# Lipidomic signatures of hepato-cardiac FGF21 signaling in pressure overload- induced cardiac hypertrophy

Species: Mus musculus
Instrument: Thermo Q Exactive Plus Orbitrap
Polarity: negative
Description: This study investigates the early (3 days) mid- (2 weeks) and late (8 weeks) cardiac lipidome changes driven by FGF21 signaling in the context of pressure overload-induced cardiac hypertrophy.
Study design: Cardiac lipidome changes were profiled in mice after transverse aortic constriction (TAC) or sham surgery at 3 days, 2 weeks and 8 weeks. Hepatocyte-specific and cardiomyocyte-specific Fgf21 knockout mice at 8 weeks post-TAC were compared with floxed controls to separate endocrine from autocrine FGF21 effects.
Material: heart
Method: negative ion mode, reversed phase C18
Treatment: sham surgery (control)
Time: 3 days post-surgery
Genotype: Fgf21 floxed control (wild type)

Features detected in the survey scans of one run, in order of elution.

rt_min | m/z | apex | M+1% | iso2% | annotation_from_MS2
0.32 | 174.9550 | 3.0e5 | - | - |
0.51 | 219.8323 | 4.8e5 | - | - |
0.51 | 277.8750 | 2.9e5 | - | - |
0.55 | 180.9721 | 1.3e6 | - | - |
0.55 | 206.9879 | 7.2e5 | - | - |
0.58 | 159.9745 | 1.6e6 | 11 | - |
0.58 | 160.9728 | 3.4e5 | - | - |
0.58 | 515.0179 | 3.1e5 | - | - |
0.58 | 159.0650 | 2.9e5 | - | - |
0.61 | 272.9593 | 7.5e6 | 23 | 31 |
0.61 | 160.9748 | 3.3e6 | - | - |
0.61 | 159.9780 | 3.3e6 | 5 | - |
0.61 | 160.9342 | 1.5e6 | - | - |
0.61 | 202.9817 | 8.8e5 | - | - |
0.61 | 173.0294 | 8.1e5 | - | - |
0.61 | 187.0966 | 4.3e5 | - | - |
0.61 | 173.0808 | 3.6e5 | - | - |
0.61 | 171.0651 | 3.2e5 | - | - |
0.65 | 307.9075 | 5.7e5 | 9 | - |
0.65 | 386.9402 | 4.1e5 | - | - |
0.67 | 289.9495 | 3.9e5 | 20 | - |
0.67 | 162.8922 | 3.7e5 | - | - |
0.69 | 174.9550 | 2.9e5 | - | - |
0.70 | 200.8580 | 8.0e6 | - | - |
0.70 | 258.9009 | 2.8e6 | - | - |
0.70 | 201.8582 | 1.8e6 | 6 | - |
0.70 | 198.8636 | 8.4e5 | - | - |
0.70 | 259.9011 | 6.2e5 | - | - |
0.70 | 202.8564 | 4.4e5 | - | - |
0.74 | 293.1761 | 3.2e7 | 18 | 1 |
0.74 | 236.1051 | 4.2e6 | 12 | - |
0.74 | 393.1022 | 2.9e6 | 13 | 3 |
0.74 | 431.1846 | 2.2e6 | 20 | - |
0.74 | 220.1464 | 5.9e5 | 15 | - |
0.74 | 309.1712 | 5.6e5 | 16 | - |
0.74 | 297.1531 | 5.0e5 | 21 | - |
0.74 | 407.1568 | 3.3e5 | 21 | - |
0.75 | 207.1383 | 3.1e6 | 13 | 1 |
0.75 | 221.1542 | 2.2e6 | 13 | - |
0.75 | 239.1286 | 1.1e6 | 13 | - |
0.75 | 195.1381 | 4.8e5 | 12 | - |
0.75 | 215.8453 | 3.5e5 | - | - |
0.78 | 421.2274 | 3.8e5 | 18 | - |
0.80 | 311.1692 | 1.5e6 | 19 | - | C17H27O3S-
0.82 | 388.1565 | 8.3e5 | 26 | 3 |
0.86 | 199.8503 | 8.2e5 | - | - |
0.86 | 251.2017 | 3.1e5 | 17 | - |
0.87 | 484.3286 | 5.0e5 | 27 | - |
0.87 | 295.2283 | 3.6e5 | 21 | - |
0.90 | 325.1850 | 1.3e6 | 19 | 4 |
0.93 | 612.3316 | 1.1e7 | 34 | 7 | LPC 22:6, C30H50NO7P [M+HCOO]-
0.93 | 215.8454 | 3.3e5 | - | - |
0.95 | 508.2685 | 1.5e6 | 25 | 3 |
0.96 | 524.2788 | 7.5e6 | 28 | 4 | LPE 22:6, C27H44NO7P [M-H]-
0.96 | 159.9745 | 4.1e5 | - | - |
0.98 | 271.2283 | 3.7e5 | 17 | - |
0.99 | 588.3316 | 2.4e6 | 31 | 7 | LPC 20:4, C28H50NO7P [M+HCOO]-
0.99 | 538.3157 | 4.1e5 | 26 | - |
0.99 | 460.3288 | 3.5e5 | 24 | - |
1.00 | 500.2791 | 7.0e5 | 27 | - |
1.01 | 174.9550 | 8.5e5 | - | - |
1.01 | 339.2006 | 7.8e5 | 25 | - |
1.01 | 614.3473 | 4.7e5 | 34 | - | LPC 22:5, C30H52NO7P [M+HCOO]-
1.02 | 564.3313 | 1.5e7 | 29 | 5 | LPC 18:2, C26H50NO7P [M+HCOO]-
1.04 | 486.3442 | 3.3e5 | 24 | - |
1.05 | 422.3285 | 3.6e5 | 28 | - |
1.06 | 297.2439 | 4.0e5 | 20 | - |
1.07 | 476.2788 | 6.6e5 | 25 | - | LPE 18:2, C23H44NO7P [M-H]-
1.07 | 279.2333 | 6.4e5 | 20 | - |
1.08 | 468.3335 | 5.9e5 | 27 | 5 |
1.12 | 199.8503 | 7.2e5 | - | - |
1.12 | 590.3474 | 5.6e5 | 30 | 7 | LPC 20:3, C28H52NO7P [M+HCOO]-
1.14 | 258.9010 | 1.9e6 | 4 | - |
1.14 | 198.8636 | 5.4e5 | - | - |
1.17 | 464.2787 | 3.6e6 | 23 | 3 |
1.24 | 473.2830 | 7.5e5 | 30 | - |
1.25 | 540.3310 | 5.2e7 | 26 | 5 |
1.25 | 480.3101 | 9.6e5 | 30 | - |
1.25 | 1035.6650 | 6.8e5 | 55 | 21 |
1.25 | 688.2621 | 3.5e5 | - | - |
1.25 | 654.3095 | 3.4e5 | 35 | - |
1.26 | 689.2600 | 4.0e5 | 37 | 12 |
1.26 | 342.8559 | 3.9e5 | - | - |
1.28 | 255.2331 | 5.0e5 | 16 | - |
1.28 | 444.3337 | 3.9e5 | 30 | - |
1.30 | 186.1027 | 5.9e5 | - | - |
1.30 | 566.3471 | 4.1e6 | 27 | 5 | LPC 18:1, C26H52NO7P [M+HCOO]-
1.31 | 452.2790 | 1.9e6 | 22 | 4 | LPE 16:0, C21H44NO7P [M-H]-
1.34 | 281.2490 | 3.6e5 | 29 | - |
1.35 | 470.3493 | 4.1e5 | 30 | - |
1.39 | 478.2945 | 4.5e5 | 29 | - | LPE 18:1, C23H46NO7P [M-H]-
1.47 | 554.3471 | 8.4e5 | - | - |
1.52 | 436.2841 | 6.7e5 | 26 | - |
1.59 | 462.2999 | 3.6e5 | 25 | - |
1.61 | 259.9012 | 4.6e5 | - | - |
1.62 | 258.9010 | 2.1e6 | - | - |
1.63 | 201.8582 | 1.3e6 | - | - |
1.63 | 202.8564 | 3.4e5 | - | - |
1.67 | 200.8581 | 5.7e6 | - | - |
1.67 | 199.8503 | 7.6e5 | - | - |
1.69 | 198.8637 | 6.0e5 | - | - |
1.73 | 215.8454 | 3.2e5 | - | - |
1.77 | 717.2916 | 3.5e5 | 37 | 20 |
1.77 | 716.2937 | 3.0e5 | - | - |
1.78 | 568.3624 | 3.2e7 | 29 | 5 | LPC 18:0, C26H54NO7P [M+HCOO]-
1.78 | 508.3413 | 4.8e5 | 33 | - | C25H51NO7P-
1.78 | 1091.7272 | 3.3e5 | 58 | 18 |
1.88 | 327.2337 | 3.0e5 | 27 | - |
1.89 | 427.1588 | 6.8e5 | 20 | - |
1.90 | 480.3101 | 3.2e6 | 23 | 3 |
2.01 | 159.9745 | 5.6e5 | 7 | - |
2.03 | 258.9010 | 2.3e6 | - | - |
2.15 | 582.3788 | 5.6e5 | 30 | 6 | LPC 19:0, C27H56NO7P [M+HCOO]-
2.20 | 464.3152 | 6.5e5 | 23 | - |
2.22 | 379.1592 | 6.3e5 | 15 | - |
2.54 | 465.3049 | 5.7e5 | 30 | 5 |
2.64 | 199.8504 | 7.9e5 | - | - |
2.64 | 596.3944 | 7.5e5 | 30 | 7 | LPC 20:0, C28H58NO7P [M+HCOO]-
2.82 | 441.2039 | 3.1e5 | 26 | - |
2.86 | 355.1592 | 9.4e5 | 11 | - |
2.87 | 384.1619 | 3.0e5 | 18 | - |
2.95 | 259.9011 | 1.1e6 | 7 | - |
2.95 | 202.8563 | 7.6e5 | - | - |
2.96 | 200.8581 | 1.4e7 | - | - |
2.96 | 258.9010 | 5.1e6 | 3 | 5 |
2.96 | 457.2270 | 3.6e6 | 23 | 3 |
2.96 | 201.8582 | 3.2e6 | 5 | 3 |
2.96 | 198.8637 | 1.4e6 | - | - |
2.96 | 156.9798 | 5.5e5 | - | - |
2.96 | 557.1522 | 4.7e5 | 29 | - |
2.96 | 723.5960 | 4.6e5 | 44 | 13 |
2.96 | 342.8558 | 4.3e5 | - | - |
2.98 | 158.9743 | 1.1e7 | 3 | 3 |
2.98 | 159.9744 | 1.2e6 | 9 | - |
2.98 | 381.1747 | 9.4e5 | 16 | - |
2.98 | 256.9065 | 4.6e5 | - | - |
2.98 | 341.8580 | 3.8e5 | - | - |
3.53 | 865.5041 | 2.2e6 | 53 | 16 |
3.62 | 199.8503 | 9.3e5 | 24 | 5 |
3.62 | 407.2486 | 3.3e6 | 12 | 7 |
3.72 | 841.5039 | 3.2e5 | 55 | 16 |
3.79 | 867.5198 | 4.7e5 | 54 | 17 |
3.81 | 383.1905 | 7.9e5 | 17 | - |
3.82 | 258.9010 | 2.2e6 | - | - |
3.84 | 817.5041 | 2.8e6 | 51 | 13 | PG 40:8, C46H75O10P [M-H]-
4.20 | 769.5038 | 9.6e5 | 51 | 13 | PG 36:4, C42H75O10P [M-H]-
4.21 | 880.5151 | 3.5e5 | - | - |
4.27 | 846.5305 | 3.3e5 | 53 | 17 | PC 38:8, C46H76NO8P [M+HCOO]-
4.28 | 896.5467 | 6.6e5 | 54 | 17 | PC 42:11, C50H78NO8P [M+HCOO]-
4.39 | 199.8503 | 8.9e5 | - | - |
4.39 | 881.5201 | 4.2e5 | 49 | 16 |
4.48 | 872.5463 | 3.8e6 | 54 | 16 | PC 40:9, C48H78NO8P [M+HCOO]-
4.52 | 857.5199 | 7.8e5 | 48 | 14 | PI 36:4, C45H79O13P [M-H]-
4.53 | 808.4938 | 3.7e5 | 65 | - | PE 42:11, C47H72NO8P [M-H]-
4.56 | 401.8814 | 3.7e5 | - | - |
4.58 | 819.5197 | 7.3e5 | 48 | 15 | PG 40:7, C46H77O10P [M-H]-
4.67 | 258.9010 | 1.8e6 | - | - |
4.70 | 844.5146 | 6.3e5 | 48 | - |
4.73 | 215.8454 | 4.0e5 | - | - |
4.75 | 784.4939 | 5.4e6 | 49 | 15 |
4.75 | 922.5623 | 3.8e6 | 59 | 17 | C52H80NO8P [M+HCOO]-
4.75 | 798.5305 | 3.1e5 | 50 | - |
4.76 | 212.9102 | 3.4e5 | - | - |
4.80 | 848.5461 | 2.2e6 | 51 | 14 | PC 38:7, C46H78NO8P [M+HCOO]-
4.81 | 719.5358 | 4.1e5 | 39 | - | SM 32:1;O2, C37H75N2O6P [M+HCOO]-
4.82 | 258.9010 | 1.4e6 | - | - |
4.86 | 881.5202 | 2.8e6 | 49 | 15 |
4.86 | 874.5626 | 3.0e5 | 51 | - |
4.89 | 822.5309 | 4.9e6 | 47 | - | PC 36:6, C44H76NO8P [M+HCOO]-
4.90 | 769.5038 | 3.8e5 | 45 | 14 | PG 36:4, C42H75O10P [M-H]-
4.91 | 258.9010 | 1.3e6 | 4 | - |
4.97 | 824.5466 | 3.8e6 | 48 | 13 |
5.00 | 907.5359 | 5.3e5 | 57 | 21 | PI 40:7, C49H81O13P [M-H]-
5.01 | 834.5096 | 1.4e6 | 52 | 17 | PE 44:12, C49H74NO8P [M-H]-
5.02 | 745.5517 | 1.6e6 | 43 | 12 |
5.05 | 898.5621 | 2.2e6 | 58 | 17 | PC 42:10, C50H80NO8P [M+HCOO]-
5.05 | 771.5195 | 5.5e5 | 47 | 12 |
5.08 | 342.8558 | 4.2e5 | - | - |
5.09 | 760.4934 | 6.8e5 | 50 | 11 | PE 38:7, C43H72NO8P [M-H]-
5.09 | 810.5096 | 4.3e5 | 50 | 14 | C47H74NO8P [M-H]-
5.13 | 848.5461 | 7.7e6 | 51 | 13 | PC 38:7, C46H78NO8P [M+HCOO]-
5.17 | 924.5778 | 1.2e6 | 58 | 19 | PC 44:11, C52H82NO8P [M+HCOO]-
5.19 | 857.5197 | 4.1e6 | 49 | 15 |
5.19 | 734.4779 | 9.1e5 | 43 | - | PE 36:6, C41H70NO8P [M-H]-
5.19 | 908.5830 | 2.9e5 | 65 | 24 |
5.20 | 258.9009 | 1.0e6 | - | - |
5.22 | 798.5303 | 4.7e5 | 51 | 14 | C42H76NO8P [M+HCOO]-
5.24 | 832.5149 | 3.2e5 | - | - |
5.27 | 793.5033 | 5.0e5 | 55 | 16 | PG 38:6, C44H75O10P [M-H]-
5.27 | 1023.4914 | 4.4e5 | - | - |
5.27 | 1022.4924 | 3.1e5 | - | - |
5.28 | 736.4940 | 2.9e5 | 53 | - |
5.30 | 828.5194 | 2.9e5 | 49 | 24 |
5.32 | 874.5615 | 9.0e7 | 55 | 17 |
5.32 | 883.5347 | 2.3e6 | 51 | 18 |
5.32 | 814.5412 | 5.9e5 | 58 | 19 | C47H78NO8P [M-H]-
5.33 | 768.4980 | 8.8e5 | 56 | 14 |
5.33 | 988.5388 | 3.3e5 | 82 | 28 |
5.34 | 790.5036 | 4.0e5 | 60 | - |
5.37 | 833.5196 | 1.7e6 | 58 | 13 |
5.37 | 810.5090 | 9.7e5 | 48 | 18 | PE 42:10, C47H74NO8P [M-H]-
5.38 | 760.4931 | 4.8e6 | 51 | 13 | PE 38:7, C43H72NO8P [M-H]-
5.43 | 774.5300 | 1.2e6 | 43 | 13 | PC 32:2, C40H76NO8P [M+HCOO]-
5.47 | 848.5460 | 1.7e6 | 57 | - | PC 38:7, C46H78NO8P [M+HCOO]-
5.51 | 836.5251 | 4.1e5 | 47 | 22 |
5.51 | 342.8557 | 3.1e5 | - | - |
5.52 | 859.5355 | 2.6e6 | 48 | 14 | PI 36:3, C45H81O13P [M-H]-
5.52 | 733.5515 | 9.9e5 | 48 | 12 | SM 33:1;O2, C38H77N2O6P [M+HCOO]-
5.54 | 200.8580 | 1.2e6 | - | - |
5.54 | 258.9009 | 3.9e5 | - | - |
5.54 | 201.8582 | 2.8e5 | - | - |
5.55 | 186.1027 | 6.1e5 | 13 | - |
5.59 | 836.5458 | 6.0e6 | 49 | 14 |
5.60 | 820.5146 | 2.6e6 | 50 | 15 |
5.62 | 769.5033 | 3.2e5 | 50 | - | PG 36:4, C42H75O10P [M-H]-
5.65 | 935.4383 | 9.9e5 | 57 | 20 |
5.69 | 886.4343 | 4.1e6 | 57 | 19 |
5.69 | 934.4403 | 3.4e5 | - | - |
5.70 | 786.5093 | 6.9e7 | 50 | 14 |
5.70 | 883.5352 | 6.8e5 | 54 | 16 | PI 38:5, C47H81O13P [M-H]-
5.73 | 850.5613 | 1.0e7 | 53 | 14 | PC 38:6, C46H80NO8P [M+HCOO]-
5.74 | 900.5773 | 8.7e5 | 59 | 22 | PC 42:9, C50H82NO8P [M+HCOO]-
5.75 | 846.5300 | 1.8e6 | 51 | 13 |
5.76 | 824.5460 | 4.3e6 | 47 | - | PC 36:5, C44H78NO8P [M+HCOO]-
5.77 | 736.4936 | 5.7e5 | 42 | - | C41H72NO8P [M-H]-
5.83 | 876.5774 | 4.0e6 | 55 | 16 |
5.83 | 763.5616 | 4.4e5 | 49 | 11 |
5.84 | 760.4932 | 7.8e5 | 48 | 10 | C43H72NO8P [M-H]-
5.85 | 745.5041 | 9.9e6 | 42 | 11 |
5.87 | 845.4290 | 3.1e5 | 57 | 27 |
5.88 | 862.5617 | 1.7e6 | 52 | 15 | PC 39:7, C47H80NO8P [M+HCOO]-
5.88 | 200.8581 | 1.2e6 | - | - |
5.88 | 258.9009 | 3.0e5 | - | - |
5.89 | 718.4829 | 5.8e5 | 47 | 12 | C41H70NO7P [M-H]-
5.93 | 800.5457 | 2.2e6 | 47 | - | PC 34:3, C42H78NO8P [M+HCOO]-
5.95 | 871.5355 | 5.8e5 | 56 | 18 | PI 37:4, C46H81O13P [M-H]-
5.97 | 748.4934 | 8.4e5 | 49 | 10 |
5.98 | 858.5667 | 1.5e6 | 53 | - |
6.00 | 826.5621 | 2.4e7 | 49 | 14 |
6.00 | 812.5463 | 6.2e5 | - | - |
6.02 | 975.4916 | 3.2e5 | - | - |
6.03 | 712.4935 | 3.8e5 | 39 | - |
6.03 | 813.5498 | 3.5e5 | - | - |
6.09 | 744.4988 | 5.4e5 | - | - |
6.12 | 762.5093 | 4.9e6 | 47 | 12 | PE 38:6, C43H74NO8P [M-H]-
6.12 | 812.5253 | 2.0e6 | 55 | 15 | C47H76NO8P [M-H]-
6.12 | 838.5616 | 4.1e5 | - | - |
6.15 | 736.4936 | 1.2e6 | 43 | 12 | PE 36:5, C41H72NO8P [M-H]-
6.20 | 860.5828 | 4.5e5 | 54 | 19 |
6.23 | 200.8581 | 2.7e6 | - | - |
6.23 | 258.9009 | 9.1e5 | - | - |
6.23 | 201.8582 | 5.9e5 | - | - |
6.25 | 788.5452 | 5.4e5 | 42 | - |
6.25 | 342.8558 | 5.3e5 | - | - |
6.25 | 212.9102 | 4.8e5 | - | - |
6.25 | 341.8580 | 3.7e5 | - | - |
6.26 | 904.4455 | 1.0e6 | 57 | 22 |
6.26 | 888.4507 | 5.5e5 | 61 | - |
6.26 | 937.4546 | 4.8e5 | 48 | - |
6.29 | 804.5196 | 1.1e7 | 51 | 11 |
6.29 | 158.9742 | 7.4e6 | 4 | 3 |
6.29 | 788.5252 | 5.7e6 | 50 | 10 |
6.29 | 774.5091 | 2.2e6 | 51 | 12 | PE 39:7, C44H74NO8P [M-H]-
6.29 | 485.2733 | 1.4e6 | 24 | - |
6.29 | 745.5026 | 9.6e5 | 34 | - |
6.29 | 159.9744 | 9.0e5 | - | - |
6.29 | 733.5035 | 4.5e5 | 40 | - | PG 33:1, C39H75O10P [M-H]-
6.29 | 822.5308 | 4.2e5 | 36 | - |
6.29 | 156.9798 | 3.7e5 | - | - |
6.29 | 800.5246 | 3.2e5 | 39 | - |
6.29 | 802.5400 | 3.1e5 | 45 | - |
6.31 | 514.2758 | 1.7e6 | 28 | - |
6.31 | 744.4979 | 8.4e5 | - | - |
6.31 | 180.9723 | 3.6e5 | - | - |
6.31 | 764.5146 | 3.2e5 | - | - |
6.33 | 964.5377 | 4.5e5 | 72 | - |
6.35 | 747.5667 | 7.7e6 | 43 | 10 |
6.38 | 850.5612 | 2.5e8 | 54 | 16 |
6.39 | 909.5508 | 7.1e6 | 55 | 18 |
6.39 | 790.5410 | 1.6e6 | 63 | 18 | C45H77NO8P-
6.39 | 840.5337 | 4.3e5 | 44 | - |
6.43 | 738.5089 | 5.3e6 | 42 | 12 |
6.43 | 999.4914 | 4.4e5 | - | - |
6.44 | 770.5139 | 3.7e7 | 49 | 12 |
6.44 | 830.5357 | 1.4e6 | - | - |
6.47 | 870.4392 | 4.1e5 | 53 | - |
6.50 | 831.5384 | 6.7e5 | 29 | - |
6.51 | 750.5299 | 1.8e6 | 43 | 11 | PC 30:0, C38H76NO8P [M+HCOO]-
6.51 | 919.4431 | 4.5e5 | 58 | - |
6.58 | 186.1026 | 5.0e5 | - | - |
6.60 | 876.5771 | 2.1e7 | 54 | 16 | PC 40:7, C48H82NO8P [M+HCOO]-
6.60 | 744.4985 | 5.1e5 | - | - |
6.65 | 774.5859 | 6.4e5 | 27 | - |
6.69 | 773.5824 | 1.2e6 | - | - | SM 36:2;O2, C41H81N2O6P [M+HCOO]-
6.71 | 834.5307 | 2.5e7 | 53 | 14 | PS 40:6, C46H78NO10P [M-H]-
6.71 | 892.5354 | 2.3e6 | - | - |
6.71 | 894.5422 | 3.9e5 | - | - |
6.71 | 937.4546 | 3.4e5 | 56 | 22 |
6.72 | 934.4558 | 5.2e5 | 67 | 56 |
6.72 | 759.5192 | 3.0e5 | 49 | - |
6.74 | 200.8580 | 6.1e5 | - | - |
6.75 | 893.5390 | 1.3e6 | - | - |
6.76 | 776.5455 | 2.2e6 | 47 | 12 |
6.76 | 732.4986 | 5.4e5 | 50 | 12 |
6.79 | 810.5669 | 3.0e5 | 55 | - |
6.83 | 985.4761 | 1.8e6 | 57 | 24 |
6.85 | 885.5506 | 8.7e7 | 50 | 15 |
6.85 | 903.5956 | 3.0e5 | - | - |
6.88 | 902.5919 | 4.8e5 | - | - | PC 42:8, C50H84NO8P [M+HCOO]-
6.91 | 826.5616 | 4.9e7 | 50 | 13 |
6.91 | 822.5386 | 1.1e6 | 37 | - |
6.91 | 766.5205 | 7.1e5 | 27 | - |
6.93 | 762.5090 | 1.7e8 | 47 | 12 | PE 38:6, C43H74NO8P [M-H]-
6.94 | 821.5351 | 2.1e6 | - | - |
6.94 | 766.5398 | 3.7e5 | - | - |
6.95 | 911.5666 | 4.3e6 | 56 | 16 |
6.96 | 862.4339 | 7.2e6 | 52 | 18 |
6.96 | 860.4396 | 4.1e5 | 49 | - |
6.96 | 848.5459 | 3.7e5 | - | - |
6.99 | 746.5143 | 8.5e5 | - | - |
6.99 | 758.5138 | 4.0e5 | - | - |
7.03 | 852.5769 | 2.7e7 | 52 | 15 | PC 38:5, C46H82NO8P [M+HCOO]-
7.03 | 720.4983 | 1.5e6 | 65 | 27 | C41H72NO7P [M-H]-
7.03 | 818.5352 | 5.9e5 | 55 | 24 |
7.07 | 937.4539 | 3.8e5 | 52 | 28 |
7.11 | 861.5505 | 1.5e7 | 50 | 15 |
7.11 | 749.5818 | 9.9e5 | 45 | 14 | SM 34:0;O2, C39H81N2O6P [M+HCOO]-
7.11 | 772.5296 | 5.9e5 | - | - |
7.12 | 788.5249 | 1.1e8 | 51 | 14 | PE 40:7, C45H76NO8P [M-H]-
7.12 | 847.4440 | 2.6e6 | 54 | 16 |
7.12 | 864.5771 | 8.3e5 | 58 | 26 |
7.13 | 888.4498 | 3.7e6 | 56 | 19 |
7.16 | 792.5356 | 4.9e5 | - | - |
7.17 | 747.5195 | 4.3e7 | 44 | 11 | PG 34:1, C40H77O10P [M-H]-
7.19 | 834.5666 | 2.9e7 | 54 | 15 |
7.19 | 810.5297 | 1.5e6 | 50 | 12 |
7.20 | 742.5413 | 5.0e5 | - | - |
7.23 | 802.5617 | 6.9e7 | 48 | 13 |
7.23 | 878.5930 | 1.1e6 | 51 | 21 | PC 40:6, C48H84NO8P [M+HCOO]-
7.23 | 752.5501 | 6.9e5 | 40 | 17 |
7.25 | 916.5392 | 2.9e5 | 50 | - |
7.29 | 836.5454 | 7.8e5 | - | - |
7.32 | 837.5492 | 4.2e5 | 29 | - |
7.37 | 722.5143 | 7.7e5 | 47 | 12 |
7.39 | 848.5458 | 7.0e6 | 50 | - |
7.39 | 761.5825 | 8.2e5 | 44 | - |
7.41 | 860.5823 | 4.0e6 | 53 | 16 | C49H83NO9P-
7.41 | 814.5407 | 1.5e6 | 50 | 15 | C47H78NO8P [M-H]-
7.42 | 864.5772 | 7.2e6 | 55 | 15 | PC 39:6, C47H82NO8P [M+HCOO]-
7.43 | 828.5778 | 2.0e7 | 50 | 14 |
7.43 | 797.5351 | 4.7e5 | 49 | 14 | PG 38:4, C44H79O10P [M-H]-
7.43 | 887.4380 | 3.6e5 | - | - |
7.44 | 738.5095 | 1.2e7 | 45 | 10 |
7.45 | 838.4342 | 3.2e5 | 57 | 23 |
7.51 | 786.5303 | 8.2e5 | - | - | PS 36:2, C42H78NO10P [M-H]-
7.54 | 787.5338 | 4.9e5 | - | - |
7.56 | 764.5446 | 8.2e5 | 48 | 11 |
7.59 | 836.5823 | 1.4e7 | 52 | 14 |
7.64 | 913.4545 | 4.7e5 | 53 | 21 |
7.66 | 764.5253 | 1.7e7 | 48 | 12 | PE 38:5, C43H76NO8P [M-H]-
7.66 | 776.5248 | 1.4e6 | 53 | 14 |
7.70 | 887.5670 | 4.1e6 | 50 | 15 |
7.70 | 878.5932 | 1.1e6 | 58 | 17 | PC 40:6, C48H84NO8P [M+HCOO]-
7.72 | 864.4503 | 5.3e5 | 54 | - |
7.72 | 787.5985 | 3.0e5 | 45 | - |
7.76 | 862.5978 | 1.5e6 | 52 | 15 |
7.79 | 714.5092 | 8.1e6 | 42 | 10 |
7.79 | 852.5771 | 4.3e6 | 52 | - | PC 38:5, C46H82NO8P [M+HCOO]-
7.79 | 790.5406 | 2.1e6 | 54 | 15 | PE 40:6, C45H78NO8P [M-H]-
7.79 | 814.4341 | 5.5e5 | 57 | 22 |
7.80 | 810.5665 | 3.0e6 | 51 | - |
7.80 | 1462.0283 | 4.2e5 | 82 | 48 |
7.80 | 896.4455 | 3.6e5 | 36 | - |
7.86 | 746.5146 | 1.6e8 | 48 | 12 |
7.86 | 1494.0335 | 2.6e6 | 87 | 42 |
7.86 | 844.4446 | 7.2e5 | 53 | - |
7.88 | 846.4391 | 1.5e7 | 57 | 17 |
7.88 | 159.9744 | 5.6e5 | - | - |
7.89 | 894.4453 | 2.8e5 | - | - |
7.90 | 790.5614 | 4.3e5 | - | - |
7.91 | 895.4436 | 6.8e5 | - | - |
7.92 | 899.5670 | 8.8e5 | 56 | 18 | PI 39:4, C48H85O13P [M-H]-
7.94 | 824.5460 | 1.2e6 | 52 | - |
7.98 | 876.4498 | 8.5e5 | 63 | 21 |
7.99 | 776.5245 | 1.2e7 | 48 | 11 |
8.02 | 840.5770 | 1.4e6 | 50 | 16 |
8.04 | 740.5252 | 5.8e6 | 43 | 11 | PE 36:3, C41H76NO8P [M-H]-
8.04 | 840.4498 | 4.5e5 | 60 | 19 |
8.08 | 772.5302 | 7.6e7 | 51 | 13 | C45H76NO7P [M-H]-
8.08 | 872.4552 | 7.2e6 | 60 | 18 |
8.08 | 870.4609 | 3.6e5 | 59 | - |
8.12 | 802.5406 | 5.9e5 | 57 | 15 | PE 41:7, C46H78NO8P [M-H]-
8.12 | 920.4609 | 3.2e5 | - | - |
8.13 | 812.5464 | 5.7e5 | 65 | - |
8.13 | 836.5475 | 3.9e5 | 51 | - |
8.15 | 200.8581 | 1.5e6 | - | - |
8.15 | 159.9744 | 5.3e5 | - | - |
8.16 | 921.4594 | 9.1e5 | 53 | 19 |
8.16 | 866.5931 | 5.1e5 | - | - | PC 39:5, C47H84NO8P [M+HCOO]-
8.17 | 258.9009 | 5.3e5 | - | - |
